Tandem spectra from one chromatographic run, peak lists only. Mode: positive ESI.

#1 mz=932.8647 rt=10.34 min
74.0977 3
102.1282 35
932.8585 100

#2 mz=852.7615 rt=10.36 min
549.4886 15
550.4886 12
551.4991 44
552.5046 39
553.5087 51
554.5132 53
555.5184 24
575.5081 24
576.5073 18
577.5103 84
578.5151 100
579.5203 74
580.5306 27
581.5292 15
603.5374 11
606.5382 9
801.6317 8
848.7847 9

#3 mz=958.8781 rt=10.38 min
102.1290 45
958.8776 100

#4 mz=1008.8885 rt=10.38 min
102.1287 23
601.4954 1
601.5335 3
602.5135 3
603.5289 3
647.6479 1
874.7924 1
906.7767 1
924.2882 2
924.3182 2
948.6891 2
1008.8918 100

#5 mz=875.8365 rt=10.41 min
263.2378 5
573.4890 4
574.4925 8
575.5029 64
576.5059 91
577.5181 62
578.5211 86
580.5379 6
601.5183 65
602.5220 100
603.5365 8
604.5366 19
840.7536 6
858.7638 35

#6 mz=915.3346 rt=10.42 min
609.8667 5
610.8737 43
611.8802 45
612.8864 28
613.8917 11
915.3345 100

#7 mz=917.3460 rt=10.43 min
611.8781 9
612.8851 81
613.8919 50
614.8949 5
917.3446 100

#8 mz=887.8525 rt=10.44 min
565.5187 23
566.5216 24
587.5016 45
588.5061 99
589.5178 59
590.5186 100
600.5079 16
601.5172 45
602.5196 84
605.6011 15
613.5145 7
614.5140 7
631.6179 13
786.6039 17
852.7341 7
869.8558 22
870.7564 39
884.9356 7

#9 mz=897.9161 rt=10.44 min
88.1163 26
184.0719 33
576.5051 36
579.5245 22
597.5045 31
598.5023 25
598.5818 50
599.5076 40
600.5074 53
600.5988 27
602.5220 38
623.5134 43
624.5042 54
782.5588 100
810.5808 81
810.6161 60
880.7488 72
880.8619 28

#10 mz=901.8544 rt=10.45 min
339.2896 5
552.5078 5
576.5071 5
577.5190 16
578.5225 25
599.5036 24
600.5061 45
601.5178 65
602.5205 100
603.5340 55
604.5364 85
605.5502 9
606.5533 19
627.5347 13
628.5382 31
866.7670 9
884.7775 63

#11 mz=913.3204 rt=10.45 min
264.2675 7
591.5309 20
592.5380 9
607.8607 5
608.8592 25
609.8638 33
610.8701 26
611.8801 20
612.8851 9
613.5209 7
613.8892 7
614.6191 6
625.5185 5
894.8648 25
895.7659 7
895.8760 9
905.7578 9
913.3195 100

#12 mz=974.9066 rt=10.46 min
102.1288 9
267.2681 11
601.5173 87
627.5294 4
675.5558 100
677.5651 77
939.8083 4
957.7833 6

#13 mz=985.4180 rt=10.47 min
88.1132 24
101.1141 2
102.1272 38
103.1278 4
103.1387 2
985.4135 100

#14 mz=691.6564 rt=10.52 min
369.3509 81
370.3545 100

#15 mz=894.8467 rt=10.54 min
59.0631 1
88.1145 16
324.0979 1
551.5169 3
552.5084 3
577.3779 3
577.5012 1
577.5226 2
578.5159 2
578.5422 1
579.5272 1
623.4895 2
807.5674 1
829.6567 3
834.7740 1
859.6800 1
859.7225 2
894.8387 100

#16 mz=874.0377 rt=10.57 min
551.5042 66
574.4820 16
574.5861 24
575.4919 38
576.5103 100
576.5986 16
577.5198 87
578.5334 18
599.5076 36
600.5118 69
600.6107 22
601.5047 23
602.5245 17
603.5429 14
758.5691 39
786.6003 31
856.7469 65
856.8403 40

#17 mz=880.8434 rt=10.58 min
577.5117 14
578.5187 45
579.5248 84
580.5291 100
581.5324 66
582.5444 12
583.5472 7
604.5380 17
605.5418 47
606.5444 68
607.5474 48
863.7874 7

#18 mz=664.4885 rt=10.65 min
189.1606 5
243.2086 5
287.2683 5
369.3514 100
377.2458 5
495.2749 5
496.2693 6
552.3307 8
608.3872 8
608.4103 5
629.5263 17
629.5526 6
647.5417 9

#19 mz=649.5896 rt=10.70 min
81.0727 1
135.1164 1
217.1931 1
243.2112 1
301.2896 1
333.2767 2
347.2930 2
361.3085 12
369.3511 23
373.3084 8
375.3229 1
387.3210 2
441.3718 1
562.4034 4
631.5832 1
649.5903 100

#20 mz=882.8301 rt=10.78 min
551.5015 2
552.5033 4
553.5072 4
577.5159 3
578.5143 3
579.5269 13
580.5279 16
581.5305 19
582.5431 13
583.5454 6
605.5507 3
606.5535 3
607.5593 10
608.5603 18
609.5660 16
865.7887 1
880.0150 1
882.8269 100

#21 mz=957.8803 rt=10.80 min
601.5127 42
602.5178 69
603.5347 10
604.5376 16
629.5479 11
630.5529 23
631.5677 5
632.5671 8
635.5848 5
657.5786 50
658.5812 100
659.5950 29
660.5984 71
684.5952 5
872.7739 6
922.8197 4
940.8369 37

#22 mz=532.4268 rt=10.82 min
115.0205 10
143.0154 27
329.2156 25
515.4116 100

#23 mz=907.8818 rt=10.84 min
59.0632 22
577.5190 23
578.5197 47
603.5329 8
604.5396 24
605.5411 61
606.5471 77
607.5577 84
608.5632 100
609.5757 13
610.5771 9
633.5773 21
634.5842 39
890.8202 6

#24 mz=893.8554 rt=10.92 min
577.5157 8
578.5227 16
579.5375 10
580.5386 21
591.5338 49
592.5362 100
593.5502 40
594.5499 88
605.5485 29
606.5508 67
608.5674 9
619.5657 19
620.5685 46
828.6631 10
858.7092 7

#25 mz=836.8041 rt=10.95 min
184.0720 8
537.5223 60
551.5029 7
563.5395 100
565.5526 9
577.5197 17
591.5718 4
819.7805 14
836.8007 62

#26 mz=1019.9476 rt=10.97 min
369.3502 42
737.7039 3
937.8167 18
1019.9491 100

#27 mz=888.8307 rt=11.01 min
565.5575 11
573.4846 6
575.5079 6
577.5298 9
587.5417 12
589.5540 100
591.5676 80
593.5845 16
601.5190 28
603.5374 37
605.5513 13
615.5723 33
617.5848 14
631.5626 10
643.6020 9
787.6075 14
871.7312 7
871.8088 30

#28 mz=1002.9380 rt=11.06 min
88.1124 12
900.8095 1
901.8034 1
925.7961 2
943.7927 1
967.6794 1
1002.9326 100

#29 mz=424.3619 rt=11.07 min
89.0621 11
133.0850 15
151.0930 5
195.1161 4
239.1471 85
407.2478 5
407.3308 34
424.3654 100

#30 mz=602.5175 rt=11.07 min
88.1138 45
415.2376 3
416.2506 4
417.2576 2
525.2208 3
537.2492 2
602.5150 100

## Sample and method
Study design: Mice fed a 5% ethanol diet for 10 days were injected with adenovirus expressing shRNA against Bmal1 or a control shRNA (Lacz) to test how Bmal1 knockdown affects liver metabolism. Liver tissue from each group was pooled. Pooled plasma, lipid standards and pooled experiment samples served as QC and standards.
Run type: pooled QC
Method: positive mode
Study: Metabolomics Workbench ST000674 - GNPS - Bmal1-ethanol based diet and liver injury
